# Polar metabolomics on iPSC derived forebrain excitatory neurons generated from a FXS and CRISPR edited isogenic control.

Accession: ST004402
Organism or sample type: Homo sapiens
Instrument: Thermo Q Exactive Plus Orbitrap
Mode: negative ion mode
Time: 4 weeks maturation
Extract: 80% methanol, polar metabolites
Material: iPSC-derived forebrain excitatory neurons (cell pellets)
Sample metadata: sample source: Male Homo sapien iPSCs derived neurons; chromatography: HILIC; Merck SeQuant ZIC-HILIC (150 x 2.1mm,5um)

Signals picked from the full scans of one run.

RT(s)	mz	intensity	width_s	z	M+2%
237	144.056	5.3e5	138	1	-
241	468.129	3.0e5	6	-	-
243	166.053	1.2e6	26	-	-
245	106.040	9.7e6	4	-	-
248	82.040	7.1e5	103	-	-
248	81.044	6.7e5	153	-	-
248	80.964	4.3e5	137	-	-
250	106.040	1.2e7	36	-	-
250	76.003	2.9e5	15	-	-
251	94.979	8.3e5	46	-	-
253	116.071	4.7e5	146	-	-
254	134.046	4.3e5	26	-	-
259	92.974	8.5e6	6	-	-
260	166.053	1.1e6	7	-	-
261	220.101	1.3e6	19	1	-
264	92.974	1.5e7	13	1	39
267	110.975	7.5e5	13	-	-
272	91.029	1.5e6	14	1	3
272	75.007	8.2e5	42	-	-
273	114.055	1.3e6	32	1	-
274	218.103	5.0e6	20	1	1
283	82.953	5.9e5	13	-	-
285	166.053	1.1e6	6	-	-
288	106.040	8.9e6	7	-	-
292	106.040	1.0e7	4	-	-
299	164.071	1.5e7	14	1	-
299	94.989	1.4e6	16	-	-
299	237.124	7.6e5	36	1	-
299	147.044	6.9e5	14	-	-
299	351.133	4.0e5	19	-	-
299	169.097	3.0e5	166	-	-
299	249.049	2.6e5	22	-	-
300	106.040	1.0e7	25	-	-
300	91.029	1.4e6	29	-	-
300	148.051	9.7e5	52	-	-
303	166.053	1.0e6	7	-	-
311	89.023	2.6e6	6	-	-
311	166.053	1.1e6	7	-	-
319	89.023	5.4e6	10	1	23
321	83.024	1.8e6	22	-	-
